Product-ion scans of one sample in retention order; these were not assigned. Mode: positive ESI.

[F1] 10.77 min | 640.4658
638.6015 : 56.54
638.4696 : 40.87
638.4322 : 42.62
637.5145 : 60.01
629.4455 : 41.74
569.3189 : 56.54
525.8196 : 37.40
498.8984 : 40.03
464.1782 : 49.58
444.3296 : 38.28
441.3043 : 38.28
438.5054 : 42.62
423.3204 : 39.15
381.2298 : 41.74
371.1521 : 37.40
359.2340 : 38.28
352.9028 : 47.83
315.2293 : 87.82
297.2501 : 47.83
283.2600 : 53.92
281.2526 : 71.31
267.1079 : 40.87
251.2000 : 43.49
232.9028 : 44.37
226.9516 : 100.00
213.1792 : 38.28
135.1186 : 40.03
133.1319 : 45.24

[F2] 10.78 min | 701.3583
659.3005 : 15.01
658.2994 : 33.42
657.2986 : 94.08
656.2944 : 77.06
655.2822 : 39.94
633.3005 : 12.38
609.2457 : 13.62
600.2639 : 14.86
599.2614 : 14.71
583.2599 : 17.18
566.8847 : 21.20
560.2819 : 12.38
559.2675 : 15.32
557.2431 : 36.69
556.2441 : 56.78
555.2365 : 62.23
542.2238 : 36.54
541.2213 : 68.26
538.2282 : 18.27
528.2438 : 17.34
510.1979 : 15.79
509.1961 : 21.97
498.8971 : 35.59
483.2157 : 19.81
430.9119 : 100.00
362.9283 : 29.88
226.9519 : 83.60
158.9673 : 23.83

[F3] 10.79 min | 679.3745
677.5352 : 6.98
677.4721 : 9.44
642.9243 : 7.89
635.3647 : 11.64
634.3038 : 7.63
633.3038 : 23.15
622.2914 : 6.86
614.3442 : 7.11
613.3445 : 7.25
588.2626 : 12.42
587.2593 : 25.22
577.2911 : 10.74
562.2780 : 8.93
561.2768 : 12.94
560.2715 : 45.68
559.2687 : 100.00
550.2909 : 9.44
549.2794 : 13.19
541.8707 : 7.25
513.2181 : 7.89
505.2418 : 9.06
503.2363 : 12.55
486.2299 : 8.41
475.2395 : 10.48
473.2308 : 12.55
459.2231 : 12.42
407.2355 : 9.06
109.9738 : 8.53

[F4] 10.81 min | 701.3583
658.3072 : 38.03
657.3013 : 40.73
656.2947 : 76.93
655.2902 : 52.39
600.2640 : 24.94
584.2709 : 18.49
581.2493 : 19.12
566.8870 : 21.62
559.2663 : 25.36
557.2421 : 24.12
556.2431 : 88.56
555.2309 : 45.95
542.2271 : 49.28
541.2187 : 100.00
538.2277 : 14.13
510.2006 : 21.20
509.1900 : 15.80
498.8989 : 20.58
484.2180 : 15.17
483.2476 : 17.05
482.2016 : 17.88
431.9068 : 13.93
430.9121 : 59.87
362.9233 : 36.80
294.9384 : 16.22
227.9511 : 16.22
226.9541 : 72.97
158.9636 : 54.46

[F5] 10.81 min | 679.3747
677.5211 : 21.35
677.4849 : 15.22
677.4186 : 17.13
651.3560 : 11.20
634.2989 : 19.03
633.3077 : 52.00
613.3457 : 12.69
588.2665 : 17.55
587.2653 : 27.06
561.2737 : 12.69
560.2695 : 54.97
559.2732 : 100.00
550.2881 : 12.48
549.2917 : 15.85
548.3945 : 16.92
547.3932 : 14.59
531.2363 : 16.49
503.2413 : 24.10
485.2297 : 14.38
473.2287 : 17.55
263.1287 : 12.90
226.9511 : 17.13
225.1151 : 10.99
202.0799 : 10.99
174.0894 : 11.84
158.9670 : 14.80
135.0020 : 18.60
109.0615 : 11.20

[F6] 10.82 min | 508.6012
506.8952 : 27.84
506.5534 : 25.57
506.3468 : 23.31
505.5574 : 22.73
505.3480 : 28.98
505.3014 : 27.84
491.2688 : 23.31
443.3147 : 24.43
441.2952 : 100.00
441.1511 : 26.14
438.2393 : 27.84
437.2393 : 22.73
430.9081 : 22.73
424.1721 : 22.73
371.1624 : 29.55
368.2323 : 22.73
318.3734 : 26.14
306.8994 : 52.29
284.9762 : 27.29
242.2917 : 23.31
239.9741 : 31.25
235.1646 : 27.84
230.9963 : 25.57
226.9528 : 31.82
188.1036 : 22.73
184.8886 : 27.84
158.9648 : 22.16
122.0985 : 23.86

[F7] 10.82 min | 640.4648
638.6768 : 79.51
638.6090 : 88.51
638.5129 : 98.75
637.9550 : 75.64
637.1574 : 75.64
636.5170 : 64.09
629.4600 : 58.99
569.3103 : 64.09
502.4068 : 65.40
432.9415 : 87.19
430.9149 : 66.71
429.9378 : 66.71
365.1951 : 60.27
362.9220 : 76.95
358.2085 : 67.96
334.2870 : 70.52
311.2889 : 84.63
283.2601 : 61.52
281.2509 : 89.76
251.1941 : 69.27
244.9225 : 60.27
226.9519 : 100.00
226.1404 : 64.09
165.1229 : 69.27
158.9849 : 64.09
123.1210 : 75.64
114.0573 : 78.20
95.0861 : 75.64

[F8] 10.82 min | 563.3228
561.3915 : 100.00
560.4705 : 18.45
560.4202 : 16.98
551.3710 : 17.72
535.3004 : 20.67
534.2814 : 17.35
534.2492 : 22.89
529.5128 : 16.61
515.3074 : 16.61
498.8921 : 22.15
469.4319 : 17.35
448.2306 : 18.08
447.2201 : 17.72
445.2610 : 17.35
436.2452 : 24.72
433.2023 : 22.15
430.9145 : 71.97
419.1703 : 16.61
416.1973 : 17.72
362.9204 : 43.91
350.1341 : 19.57
294.9370 : 38.40
283.1482 : 19.93
265.1469 : 16.61
226.9513 : 51.65
158.9630 : 32.86
107.9670 : 16.98
105.0690 : 31.36

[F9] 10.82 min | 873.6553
870.7941 : 7.35
801.5642 : 7.82
602.2844 : 7.82
525.2900 : 7.51
512.8987 : 7.35
498.8956 : 12.52
494.5671 : 7.67
473.3118 : 9.70
471.1036 : 9.86
457.2744 : 8.76
456.3143 : 31.76
456.2714 : 8.76
455.3122 : 100.00
443.3055 : 14.55
442.2979 : 16.27
441.2983 : 49.46
439.5016 : 7.35
438.5016 : 17.69
425.1441 : 7.82
401.9390 : 7.35
377.1760 : 7.98
316.1651 : 8.76
308.1174 : 7.35
265.9572 : 13.93
251.1594 : 10.02
226.9500 : 25.05
173.1244 : 7.67
158.9638 : 18.93

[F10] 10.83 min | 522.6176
520.5348 : 29.92
520.4423 : 33.58
519.8435 : 29.92
519.3082 : 35.76
512.1646 : 27.74
488.8328 : 31.37
465.5167 : 43.77
463.2310 : 30.64
457.9522 : 28.46
457.8329 : 42.32
456.8073 : 27.74
456.5224 : 28.46
455.3106 : 76.65
443.2897 : 28.46
388.8589 : 29.19
386.8470 : 33.58
381.0976 : 31.37
375.2270 : 27.74
365.3474 : 39.41
322.8633 : 30.64
317.9228 : 47.43
309.9927 : 29.19
270.3178 : 100.00
257.1077 : 32.10
227.1411 : 32.10
184.8905 : 37.21
134.0888 : 28.46
133.0825 : 29.92

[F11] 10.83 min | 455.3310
453.2805 : 100.00
453.2479 : 47.37
453.2161 : 36.83
453.1483 : 38.93
435.4643 : 68.41
424.3199 : 58.95
419.2643 : 56.83
412.2647 : 38.93
393.2951 : 63.15
352.3007 : 44.19
315.1540 : 36.83
315.0198 : 36.83
302.9243 : 42.11
289.0794 : 42.11
229.1189 : 50.51
183.1071 : 43.13
175.0096 : 48.39
173.2109 : 38.93
156.1423 : 46.31
155.1467 : 49.45

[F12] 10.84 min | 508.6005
506.4055 : 22.94
505.7471 : 20.00
505.4135 : 21.17
505.3821 : 24.70
505.2256 : 20.58
505.1451 : 21.76
492.5445 : 22.34
475.3057 : 24.12
443.2897 : 20.58
442.2941 : 57.65
441.2964 : 100.00
439.1524 : 25.88
438.2469 : 21.17
435.2151 : 26.47
427.2765 : 22.34
421.2265 : 20.58
382.2017 : 22.94
318.1783 : 25.88
316.1581 : 25.88
306.8953 : 50.00
288.1193 : 21.76
265.9577 : 25.88
256.2947 : 51.16
253.8760 : 26.47
239.9619 : 24.12
175.0255 : 26.47
163.1140 : 22.94
155.1401 : 32.35

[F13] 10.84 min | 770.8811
767.5259 : 15.83
722.7528 : 11.61
701.9328 : 12.67
634.8831 : 38.26
632.8950 : 12.67
592.3628 : 11.35
568.9103 : 17.42
567.8808 : 15.83
566.8875 : 15.31
498.9091 : 20.06
491.1719 : 11.35
487.3116 : 11.87
477.4470 : 13.45
441.7617 : 11.35
430.9111 : 11.61
362.9262 : 17.15
329.2632 : 13.45
294.9340 : 23.74
275.8954 : 11.61
254.2852 : 11.61
227.9513 : 12.93
226.9511 : 100.00
215.1800 : 13.45
185.0240 : 10.82
158.9612 : 11.87
151.0715 : 10.82
113.1286 : 13.45
97.8932 : 10.82

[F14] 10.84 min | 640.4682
638.6738 : 34.00
638.6164 : 35.33
638.4147 : 47.31
638.3688 : 29.98
603.5209 : 31.31
573.8372 : 32.64
569.3112 : 51.33
492.3282 : 27.99
471.1282 : 41.31
441.2934 : 27.99
436.9356 : 27.99
405.0116 : 29.33
347.2209 : 27.99
341.2654 : 33.32
311.2934 : 100.00
306.9066 : 32.64
302.2147 : 30.66
300.9912 : 27.99
298.1049 : 34.00
297.2444 : 48.64
284.2612 : 54.64
274.1364 : 30.66
251.2100 : 37.32
226.9469 : 27.99
208.1305 : 34.65
167.1107 : 31.31
143.1456 : 28.65
139.1078 : 27.99

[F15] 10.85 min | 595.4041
593.4919 : 42.48
593.4373 : 67.24
593.3698 : 40.70
592.8945 : 36.29
585.7218 : 35.40
554.9565 : 38.06
531.4106 : 43.36
528.4512 : 40.70
527.3904 : 39.81
527.2898 : 74.35
525.2860 : 100.00
506.5684 : 38.06
426.3350 : 39.81
362.9301 : 53.97
344.1460 : 56.64
339.1878 : 38.95
327.2045 : 42.48
309.2048 : 61.97
270.9725 : 37.17
249.2205 : 40.70
226.9516 : 38.06
217.1139 : 43.36
186.9128 : 34.51
173.0767 : 81.40
158.9638 : 53.11
155.0674 : 34.51
124.1189 : 40.70
122.0942 : 83.18

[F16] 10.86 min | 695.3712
693.4728 : 23.17
693.3730 : 9.72
693.2409 : 19.61
692.7756 : 8.10
650.2974 : 10.04
649.5056 : 11.34
649.2989 : 18.32
604.2634 : 12.48
603.4614 : 8.27
595.2799 : 9.88
594.2789 : 49.42
593.2731 : 100.00
576.2594 : 10.04
575.2648 : 23.17
550.2842 : 24.96
549.2882 : 28.35
521.2834 : 8.59
504.2410 : 32.58
503.2438 : 38.89
420.8788 : 12.97
379.9286 : 8.43
309.2760 : 11.99
299.1638 : 10.04
226.9517 : 16.69
217.1165 : 10.04
213.1272 : 8.59
121.0977 : 9.56
117.0716 : 7.94

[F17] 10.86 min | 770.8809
768.8210 : 9.59
768.1392 : 10.66
766.5493 : 10.02
738.4637 : 10.88
704.6128 : 8.95
634.8646 : 15.56
566.8888 : 29.00
498.9007 : 30.05
472.9002 : 8.74
469.9102 : 10.02
446.0588 : 10.02
441.2957 : 9.59
430.9067 : 45.19
427.2883 : 10.02
362.9209 : 36.89
337.2330 : 10.02
330.2348 : 10.02
327.7442 : 10.66
307.2025 : 9.59
265.9508 : 9.59
252.8778 : 9.59
235.1125 : 9.81
233.0604 : 8.95
226.9502 : 100.00
213.0424 : 8.53
200.9554 : 9.38
176.9339 : 8.74
158.9606 : 20.90

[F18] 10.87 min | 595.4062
593.5153 : 41.35
593.4240 : 100.00
593.3572 : 34.58
592.6526 : 47.36
578.9115 : 37.57
561.6280 : 31.57
548.2535 : 31.57
531.2585 : 39.85
525.2900 : 92.45
511.0521 : 30.07
472.1086 : 31.57
453.1604 : 35.33
447.3500 : 30.82
441.9201 : 30.82
435.0900 : 31.57
425.2052 : 34.58
420.8503 : 30.07
388.8441 : 36.08
360.2827 : 42.84
353.9760 : 30.07
325.2200 : 32.32
257.0691 : 30.07
226.9512 : 97.01
223.0742 : 30.82
216.9231 : 42.09
185.8920 : 48.11
175.1174 : 48.11
111.0468 : 39.10

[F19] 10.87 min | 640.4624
638.4448 : 65.59
638.3771 : 39.33
625.4435 : 42.63
570.3268 : 53.27
569.3010 : 50.00
520.9246 : 39.33
507.4011 : 58.18
386.8684 : 38.52
336.2616 : 42.63
328.2091 : 40.98
321.1381 : 37.71
312.2950 : 41.79
310.3077 : 60.64
302.2198 : 40.17
283.3087 : 43.43
281.2425 : 60.64
265.9671 : 45.89
263.1672 : 40.98
247.0822 : 47.54
226.9725 : 38.52
226.9486 : 100.00
219.0974 : 45.08
200.9751 : 38.52
195.1471 : 48.35
173.0798 : 39.33
158.9734 : 58.18
151.1153 : 50.81
109.1009 : 40.98

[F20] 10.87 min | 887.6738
885.6423 : 11.80
819.3866 : 9.17
683.1575 : 10.68
639.5149 : 9.92
580.3249 : 8.80
495.5643 : 11.61
494.5714 : 18.91
471.2978 : 13.29
470.2986 : 9.74
458.3946 : 9.17
457.3640 : 10.68
456.3136 : 32.96
455.3119 : 100.00
449.3131 : 8.80
441.2889 : 15.36
420.2708 : 8.80
414.1695 : 9.36
387.2325 : 9.55
379.9221 : 9.36
295.1535 : 9.36
270.9754 : 10.30
265.9573 : 8.80
265.1401 : 9.55
252.1505 : 11.61
243.9407 : 10.11
226.9513 : 19.10
217.1019 : 9.36
158.9641 : 16.10

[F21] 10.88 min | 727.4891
705.4418 : 60.44
686.4445 : 76.91
685.4409 : 100.00
657.3515 : 70.34
618.0922 : 48.33
592.7976 : 100.00
582.8583 : 46.17
535.9929 : 49.46
524.8513 : 50.54
515.4609 : 45.05
437.1510 : 41.76
420.8866 : 51.67
381.2793 : 41.76
376.2561 : 45.05
370.9595 : 59.36
361.2614 : 45.05
349.1734 : 59.36
327.1894 : 41.76
321.1699 : 59.36
320.8633 : 53.83
269.9933 : 49.46
253.8754 : 47.25
252.8717 : 54.95
205.0808 : 68.14
203.1532 : 49.46
167.1027 : 58.24
163.1035 : 51.67
135.0003 : 43.95

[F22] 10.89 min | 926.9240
859.5325 : 3.58
654.5483 : 3.88
624.4462 : 3.15
616.4359 : 3.15
546.4047 : 3.52
508.5830 : 8.73
497.5811 : 3.88
496.5738 : 9.70
495.5669 : 31.32
494.6790 : 3.45
494.5659 : 100.00
434.8614 : 3.45
364.1569 : 3.39
362.9205 : 5.15
320.8726 : 5.03
319.2683 : 3.03
309.9990 : 3.15
277.1688 : 3.15
252.8851 : 3.09
226.9511 : 16.37

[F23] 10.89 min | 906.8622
904.6597 : 16.13
904.5621 : 20.04
903.5513 : 16.36
902.5558 : 15.21
871.7910 : 12.45
838.8262 : 21.89
770.8502 : 27.66
704.5171 : 11.52
702.8545 : 14.98
641.1308 : 11.98
636.3478 : 12.21
634.8737 : 24.19
608.9068 : 11.75
592.3857 : 11.29
566.8818 : 11.98
498.9371 : 14.75
498.9002 : 13.60
494.5656 : 100.00
489.3687 : 11.75
455.3110 : 12.90
430.9082 : 34.79
409.2509 : 11.06
374.2438 : 12.90
362.9246 : 49.07
325.3059 : 13.13
294.9385 : 18.66
226.9522 : 44.24
216.9170 : 10.83

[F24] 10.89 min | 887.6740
885.8077 : 8.57
885.6434 : 14.01
810.4555 : 7.01
628.4358 : 7.48
599.4638 : 9.66
576.4191 : 7.63
495.5782 : 12.93
494.5613 : 16.36
482.3547 : 8.88
471.2800 : 8.41
469.2453 : 7.01
457.3217 : 12.46
457.2701 : 8.72
456.3148 : 49.85
455.3119 : 100.00
444.8697 : 7.01
441.2953 : 10.44
438.8794 : 9.66
437.3632 : 7.95
430.9119 : 10.44
358.8824 : 8.10
320.8954 : 8.41
311.2932 : 7.17
301.2150 : 7.01
289.2378 : 7.79
226.9485 : 21.18
175.9134 : 7.32
169.1204 : 7.79

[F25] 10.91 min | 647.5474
645.4966 : 9.21
645.3798 : 9.64
644.3624 : 5.31
612.4010 : 6.07
602.6157 : 5.09
601.5110 : 13.98
595.6306 : 5.96
578.3989 : 5.20
476.4203 : 9.42
475.4119 : 6.72
431.9118 : 5.31
362.2456 : 5.42
337.2280 : 6.29
321.2401 : 6.61
320.2505 : 6.18
320.2245 : 7.69
319.2242 : 5.20
304.2733 : 6.72
303.2355 : 5.74
291.1261 : 5.31
289.0890 : 5.42
265.9652 : 5.31
236.1317 : 25.46
235.1300 : 100.00
230.0411 : 5.42
226.9509 : 10.83
195.1037 : 5.63
193.0814 : 8.56

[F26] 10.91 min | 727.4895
725.5505 : 35.93
724.5073 : 44.54
723.5139 : 40.61
707.8648 : 35.15
687.4707 : 53.12
685.4324 : 60.17
638.4531 : 34.37
547.3449 : 51.56
537.9114 : 33.59
526.7908 : 35.15
498.8839 : 33.59
459.3535 : 34.37
430.9232 : 32.03
392.2137 : 32.03
371.1627 : 60.17
367.1290 : 33.59
350.9421 : 35.93
337.1487 : 35.15
320.8990 : 34.37
320.8652 : 58.61
307.1466 : 41.42
252.8775 : 47.66
231.0594 : 36.71
226.9531 : 100.00
159.9648 : 35.93
158.9612 : 82.84
132.9916 : 32.03
107.9647 : 35.93

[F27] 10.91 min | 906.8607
904.5663 : 13.90
903.5684 : 18.48
877.6828 : 8.95
771.8805 : 9.52
702.8593 : 13.71
673.4622 : 14.66
615.7247 : 8.95
611.3968 : 9.33
551.3608 : 9.14
494.5635 : 100.00
477.3156 : 9.72
469.9142 : 9.72
455.3128 : 10.86
454.9326 : 10.10
446.8911 : 9.52
439.5117 : 11.62
432.9215 : 8.95
418.3430 : 9.91
418.1395 : 9.52
391.2172 : 9.14
365.1489 : 8.95
362.9276 : 15.43
306.8816 : 8.76
293.1635 : 9.72
265.9604 : 13.33
243.0850 : 9.14
226.9521 : 64.55
158.9646 : 9.33

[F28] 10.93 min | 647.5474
645.5560 : 7.04
645.5179 : 25.66
645.4141 : 7.14
645.3527 : 8.12
644.4578 : 7.14
601.5138 : 11.36
575.4644 : 7.68
515.7505 : 6.17
498.9065 : 6.38
476.4111 : 8.44
475.4141 : 11.80
447.9058 : 6.71
336.9431 : 7.57
322.2404 : 8.66
321.2404 : 12.12
320.2312 : 8.66
319.2269 : 15.15
304.2692 : 12.66
263.1607 : 6.60
236.1350 : 28.69
235.1304 : 100.00
226.9521 : 8.55
214.1534 : 6.17
209.1112 : 7.79
194.1278 : 18.29
193.1203 : 7.68
174.9384 : 6.38
158.9613 : 9.31

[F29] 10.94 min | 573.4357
571.4689 : 48.15
571.3252 : 71.14
570.3098 : 100.00
568.7530 : 33.33
540.8281 : 29.64
536.4220 : 34.08
535.4637 : 31.86
525.2804 : 31.11
504.3262 : 29.64
487.3008 : 40.01
469.9405 : 42.22
441.3006 : 43.71
405.1353 : 40.01
372.1626 : 29.64
371.1646 : 29.64
330.6689 : 33.33
300.9701 : 33.33
278.2137 : 36.32
268.3057 : 28.89
236.9776 : 29.64
226.9549 : 41.50
222.1657 : 41.50
218.0912 : 34.82
217.1019 : 31.11
208.1388 : 28.16
188.1580 : 39.27
184.8858 : 28.16
175.9558 : 34.08

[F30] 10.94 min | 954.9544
951.5362 : 6.45
683.4697 : 7.32
633.2978 : 5.58
609.9858 : 5.71
603.4566 : 5.83
596.9188 : 5.71
524.6027 : 8.06
523.6039 : 45.04
522.5948 : 100.00
505.1757 : 5.95
498.8932 : 8.56
494.5615 : 11.16
470.2511 : 5.58
456.4070 : 6.08
456.3143 : 7.69
444.0143 : 5.58
441.2970 : 6.20
435.8957 : 5.58
423.8777 : 5.71
409.2232 : 5.83
402.2365 : 7.45
391.2686 : 5.83
362.9283 : 6.20
308.8896 : 6.33
265.9606 : 8.19
253.0582 : 6.45
226.9507 : 19.48
143.8296 : 5.46

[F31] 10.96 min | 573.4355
571.4034 : 75.00
571.3331 : 84.73
570.8489 : 73.60
570.7206 : 65.30
570.4977 : 63.90
570.3656 : 90.27
570.3173 : 100.00
495.2338 : 65.30
485.8984 : 59.73
447.2672 : 65.30
447.1868 : 61.13
436.1625 : 63.90
399.1858 : 68.07
364.0517 : 97.20
345.3400 : 63.90
311.2029 : 69.47
303.9055 : 68.07
300.9868 : 91.67
291.1982 : 90.27
285.2419 : 65.30
266.1797 : 70.83
243.9425 : 62.50
226.2155 : 63.90
224.1371 : 63.90
223.1341 : 70.83
221.1558 : 81.93
184.8834 : 77.80
177.1169 : 66.67

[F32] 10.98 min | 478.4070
476.4099 : 40.50
476.3331 : 48.73
476.2896 : 51.27
475.4055 : 25.32
475.3751 : 23.41
475.2840 : 24.05
475.1148 : 24.68
459.2790 : 50.63
441.2959 : 100.00
411.2229 : 32.91
394.9583 : 34.18
388.8481 : 25.32
377.2805 : 27.22
371.1481 : 23.41
362.9397 : 28.49
307.2030 : 24.05
295.3659 : 25.95
295.1949 : 22.79
290.1801 : 24.68
284.8184 : 22.79
283.2254 : 24.05
276.1069 : 22.79
275.0168 : 25.32
269.1607 : 22.79
266.0973 : 30.37
256.2947 : 28.49
177.1301 : 32.91
129.9888 : 25.95

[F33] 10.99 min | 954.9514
927.7671 : 7.69
851.5637 : 8.64
822.6379 : 6.91
706.5273 : 6.91
697.3953 : 6.91
664.2128 : 7.38
651.8625 : 13.34
554.2347 : 7.54
539.4366 : 7.06
525.6426 : 10.83
525.6050 : 7.38
524.6016 : 21.83
523.6006 : 25.76
522.5975 : 100.00
495.5686 : 14.60
439.5018 : 7.54
430.9122 : 11.77
379.9330 : 7.54
362.9252 : 8.48
320.8711 : 8.32
295.1710 : 7.38
293.2036 : 7.54
277.0932 : 8.01
248.1065 : 8.64
242.9304 : 8.16
226.9504 : 25.12
172.1179 : 8.16
161.1022 : 9.42

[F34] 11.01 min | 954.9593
952.6635 : 11.70
951.8038 : 7.80
889.6287 : 10.14
845.2634 : 8.89
786.8268 : 7.33
705.4438 : 7.96
664.2953 : 7.18
579.3053 : 7.96
555.3835 : 8.11
541.1253 : 7.33
524.5936 : 7.18
523.6954 : 9.52
523.6009 : 38.70
522.5976 : 100.00
508.9408 : 7.80
494.5659 : 19.35
462.8758 : 7.96
441.1641 : 8.58
430.9149 : 13.73
430.0002 : 7.02
362.9286 : 10.77
360.1927 : 7.64
347.1841 : 7.33
265.1256 : 9.83
226.9493 : 33.37
217.0789 : 8.73
158.9694 : 7.18
145.0017 : 7.96

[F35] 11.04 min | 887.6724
887.6697 : 9.47
885.7468 : 9.28
885.6353 : 13.75
884.6366 : 9.82
815.5434 : 9.64
803.7428 : 8.93
643.4588 : 8.57
583.8878 : 14.11
523.5977 : 15.54
495.5647 : 10.00
494.5649 : 31.08
477.3699 : 8.04
469.2910 : 8.22
466.5618 : 8.93
457.3223 : 18.57
457.2789 : 10.89
456.8425 : 18.40
456.3150 : 23.57
455.4229 : 10.53
455.3119 : 100.00
441.2935 : 8.22
430.9083 : 16.78
430.0959 : 8.93
359.0311 : 9.64
356.0734 : 8.93
327.2377 : 11.43
289.2121 : 9.28
188.0386 : 9.64

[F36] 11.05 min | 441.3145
439.6985 : 10.71
439.5067 : 100.00
439.3356 : 17.53
439.2273 : 11.69
438.5020 : 93.87
438.2389 : 39.93
401.2720 : 14.62
391.1986 : 13.64
371.1800 : 14.62
355.2359 : 14.94
318.0756 : 11.37
315.1119 : 12.67
286.8339 : 14.62
276.1171 : 15.91
273.0536 : 13.96
271.3201 : 15.91
260.8838 : 17.53
251.1597 : 11.37
231.0570 : 18.50
215.2590 : 12.01
213.0777 : 13.96
169.1002 : 11.69

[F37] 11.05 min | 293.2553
291.2272 : 11.70
291.1913 : 13.48
291.1362 : 6.38
273.2207 : 15.78
226.9522 : 18.44
161.1365 : 7.80
160.1343 : 100.00
158.9647 : 33.33
143.1339 : 9.22
142.1245 : 14.72
140.1058 : 7.45
114.0938 : 8.15
103.0957 : 9.75
102.0899 : 10.46
90.9738 : 15.08
61.0817 : 7.80

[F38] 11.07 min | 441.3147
439.5036 : 100.00
439.3701 : 10.03
439.2722 : 10.31
439.2375 : 18.66
438.5023 : 95.27
438.2337 : 30.08
437.8552 : 10.58
431.3915 : 10.03
399.2570 : 20.05
399.2291 : 13.36
399.1575 : 12.53
373.1711 : 13.64
371.2898 : 12.26
371.1745 : 7.52
331.1706 : 9.75
316.1615 : 13.09
315.8255 : 15.59
315.1458 : 11.14
287.1404 : 12.26
245.1001 : 11.14
242.2762 : 13.09
227.1290 : 10.03
226.9551 : 12.26
183.1770 : 11.14
175.1070 : 13.09

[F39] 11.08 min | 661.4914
659.4789 : 47.90
658.3614 : 65.63
630.3890 : 54.15
592.7960 : 66.64
570.8816 : 46.86
545.4169 : 77.07
537.9168 : 47.90
497.1874 : 47.90
438.2342 : 47.90
405.2211 : 65.63
376.3726 : 46.86
373.2850 : 46.86
362.9187 : 46.86
349.1978 : 100.00
321.1598 : 46.86
265.9606 : 76.03
243.9425 : 57.29
232.1470 : 47.90
226.9546 : 51.05
226.9294 : 51.05
226.1194 : 65.63
210.1045 : 45.83
184.8869 : 69.78
183.0128 : 45.83
173.1559 : 45.83
159.9700 : 59.34
133.9851 : 68.73
123.0992 : 45.83

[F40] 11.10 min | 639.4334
637.5452 : 28.71
637.4528 : 28.20
637.3344 : 100.00
637.1780 : 27.69
636.5475 : 32.31
636.3445 : 42.06
608.8913 : 25.64
595.2776 : 27.17
593.2692 : 37.43
591.3046 : 44.09
569.3244 : 31.29
566.2793 : 27.69
550.2833 : 26.14
549.2894 : 30.77
503.2482 : 31.29
439.1474 : 30.77
430.2642 : 29.23
396.3875 : 28.20
373.1523 : 27.17
368.2403 : 25.13
344.3458 : 25.13
283.2647 : 46.66
282.2517 : 24.61
281.2396 : 40.00
239.1519 : 27.17
214.1538 : 24.61
171.1429 : 28.20
150.1313 : 28.20

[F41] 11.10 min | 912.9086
910.6266 : 6.16
909.8521 : 6.07
909.6210 : 10.27
743.5355 : 4.38
711.1318 : 4.55
631.2468 : 4.73
524.6157 : 3.93
522.5920 : 5.18
496.5693 : 12.68
495.5681 : 29.47
494.5653 : 100.00
493.3578 : 4.55
472.9227 : 4.02
430.9089 : 6.43
421.2594 : 4.82
394.8953 : 4.46
368.2097 : 4.38
362.9399 : 4.28
341.2325 : 4.38
317.1711 : 4.11
265.9755 : 5.18
242.9274 : 4.02
226.9519 : 15.27
200.9612 : 5.00
179.0742 : 4.11
162.9388 : 4.02
158.9631 : 4.11
90.9807 : 4.02

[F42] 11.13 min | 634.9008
632.4501 : 12.40
617.4263 : 11.55
606.2966 : 8.83
605.2955 : 10.71
592.3440 : 9.24
569.3192 : 15.97
566.8763 : 15.97
563.3425 : 9.45
561.2923 : 13.23
550.2852 : 9.45
549.2852 : 14.07
503.2314 : 13.87
498.8979 : 12.18
492.5671 : 9.45
491.2871 : 10.50
480.2344 : 9.03
463.2700 : 10.30
430.9101 : 30.25
428.9321 : 8.83
362.9248 : 47.90
328.1630 : 9.03
294.9392 : 22.06
249.1727 : 9.45
226.9529 : 100.00
226.8985 : 10.50
217.0866 : 8.83
168.0899 : 10.50
158.9638 : 40.55

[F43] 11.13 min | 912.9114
909.6426 : 11.59
724.5093 : 5.15
655.3295 : 5.04
576.4257 : 4.93
523.5972 : 7.19
522.5974 : 7.83
519.2057 : 4.83
496.5743 : 9.77
495.5685 : 32.93
494.5638 : 100.00
482.5223 : 4.93
469.3205 : 7.40
461.3573 : 4.93
441.2854 : 5.04
437.2689 : 5.58
414.7781 : 4.93
406.9808 : 5.80
385.9460 : 5.36
369.0390 : 5.15
362.9363 : 8.58
347.2584 : 5.47
338.2798 : 5.15
307.1893 : 4.93
294.9415 : 6.44
268.9684 : 4.93
243.9459 : 6.01
233.0943 : 5.15
217.1376 : 6.12

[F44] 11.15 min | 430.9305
429.3209 : 8.91
429.2505 : 5.05
429.1704 : 6.29
428.3043 : 5.42
415.2562 : 4.98
362.9246 : 3.99
303.1118 : 3.92
294.9435 : 5.23
228.9637 : 4.98
226.9512 : 100.00
197.9728 : 3.86
158.9638 : 17.00
151.0473 : 3.55
149.0242 : 3.43
133.0862 : 5.11

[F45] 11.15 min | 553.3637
551.8339 : 4.07
551.6294 : 10.42
551.5850 : 4.75
551.5217 : 3.90
551.3488 : 51.61
550.6290 : 23.82
500.2803 : 3.90
499.2817 : 10.25
498.2795 : 38.72
497.2802 : 100.00
485.1315 : 5.08
471.1202 : 3.98
470.7661 : 4.07
464.5222 : 5.26
441.2103 : 7.37
385.1687 : 4.07
287.1697 : 4.58
270.9926 : 4.07
265.9678 : 6.95
254.2826 : 6.27
226.9507 : 4.41
216.9178 : 4.24
201.1027 : 3.98
199.0956 : 3.98
197.9768 : 4.07
187.0846 : 3.98
171.0650 : 3.81
111.0429 : 3.90

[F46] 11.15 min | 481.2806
479.2408 : 19.32
478.4962 : 21.59
478.4364 : 22.17
478.2753 : 21.59
450.3827 : 26.71
446.8043 : 23.30
442.2973 : 42.06
441.3020 : 100.00
439.1217 : 19.89
437.3440 : 27.27
414.2638 : 23.30
358.1226 : 27.83
343.2245 : 21.03
312.0884 : 23.86
289.1847 : 21.59
286.7196 : 22.73
279.1879 : 19.89
278.0983 : 25.57
275.1591 : 26.71
256.2584 : 20.45
247.8468 : 30.11
243.1293 : 22.17
228.2375 : 20.45
226.9646 : 27.83
226.1438 : 31.26
170.1526 : 22.73
127.1437 : 26.71

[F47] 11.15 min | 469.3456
467.3847 : 55.19
467.3136 : 40.61
467.2286 : 82.26
466.5368 : 40.61
466.1789 : 45.84
464.3117 : 38.55
438.4017 : 52.06
431.3593 : 62.48
401.9902 : 53.13
399.2116 : 40.61
386.2083 : 54.16
343.0955 : 36.45
337.1332 : 45.84
336.9417 : 41.64
329.1652 : 43.74
329.1265 : 42.71
296.8080 : 46.87
294.1740 : 41.64
267.9708 : 51.03
265.9609 : 100.00
250.9991 : 46.87
243.2596 : 38.55
198.0832 : 42.71
173.1143 : 46.87
172.1157 : 52.06
132.9898 : 52.06
129.9936 : 53.13
116.0523 : 51.03

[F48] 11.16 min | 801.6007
799.4803 : 79.13
783.0195 : 46.96
721.5400 : 39.12
665.8663 : 40.85
634.7949 : 40.85
615.5442 : 47.82
600.8555 : 49.55
566.8831 : 69.54
517.4120 : 42.61
516.5975 : 39.99
430.9143 : 85.21
429.3786 : 44.34
409.9331 : 39.12
393.2799 : 53.91
371.2484 : 43.47
365.2300 : 40.85
362.9292 : 65.18
326.7983 : 39.99
314.1696 : 46.96
288.9276 : 44.34
285.1783 : 42.61
271.0811 : 49.55
228.2168 : 43.47
226.9506 : 100.00
217.1670 : 44.34
158.9685 : 53.02
151.1353 : 39.99
140.0579 : 40.85

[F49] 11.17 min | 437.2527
435.7341 : 57.28
435.3458 : 51.82
435.2913 : 94.54
435.1927 : 34.53
434.2845 : 58.19
422.3666 : 32.71
421.3979 : 40.90
406.7194 : 43.63
397.2316 : 39.99
393.3225 : 40.90
371.1612 : 100.00
333.0220 : 32.71
321.1384 : 40.90
320.8653 : 82.71
306.6903 : 37.26
304.8981 : 35.44
303.1562 : 34.53
254.2438 : 34.53
252.8769 : 45.45
243.1226 : 50.00
242.2917 : 41.81
203.9655 : 42.72
184.9184 : 36.35
167.0361 : 49.09
149.0214 : 37.26
141.1620 : 47.27
122.9753 : 35.44
98.9870 : 32.71

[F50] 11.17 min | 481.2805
479.3518 : 19.81
464.5237 : 18.86
462.3018 : 22.64
442.2992 : 21.69
441.2989 : 100.00
412.1191 : 19.81
408.2257 : 19.34
336.2546 : 23.10
316.1509 : 26.41
315.1645 : 19.81
297.0921 : 19.34
279.1907 : 21.22
257.2672 : 19.34
256.2626 : 30.19
252.9476 : 24.05
228.2371 : 22.17
226.9491 : 19.34
209.0386 : 23.10
199.0952 : 20.75
192.1841 : 18.86
189.0847 : 23.10
183.2121 : 19.34
175.1333 : 18.86
158.9598 : 20.27
141.1644 : 20.75
139.1547 : 31.12
137.1152 : 26.88
127.1498 : 27.83

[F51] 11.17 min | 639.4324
637.8508 : 37.71
637.6598 : 37.71
637.4589 : 100.00
637.4003 : 37.71
636.5023 : 37.71
636.4515 : 77.88
581.4622 : 36.08
571.5142 : 43.45
571.3259 : 39.35
569.3136 : 62.32
522.5888 : 47.54
430.9135 : 40.17
377.2031 : 40.99
375.2037 : 53.31
302.2318 : 40.99
301.2190 : 83.62
299.0504 : 41.81
295.2290 : 37.71
256.9609 : 45.09
214.1536 : 41.81
201.1108 : 38.53
199.1036 : 35.26
184.2128 : 47.54
162.0128 : 40.17
158.9608 : 45.09
155.0649 : 39.35
122.0929 : 40.17
108.0952 : 36.08

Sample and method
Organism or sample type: Cyanobacteria
MS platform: maXis
Preparation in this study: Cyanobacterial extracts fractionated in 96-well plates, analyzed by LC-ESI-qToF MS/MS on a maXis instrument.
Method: LC-ESI-qToF MS/MS, maXis
Title: Cyanobacteria
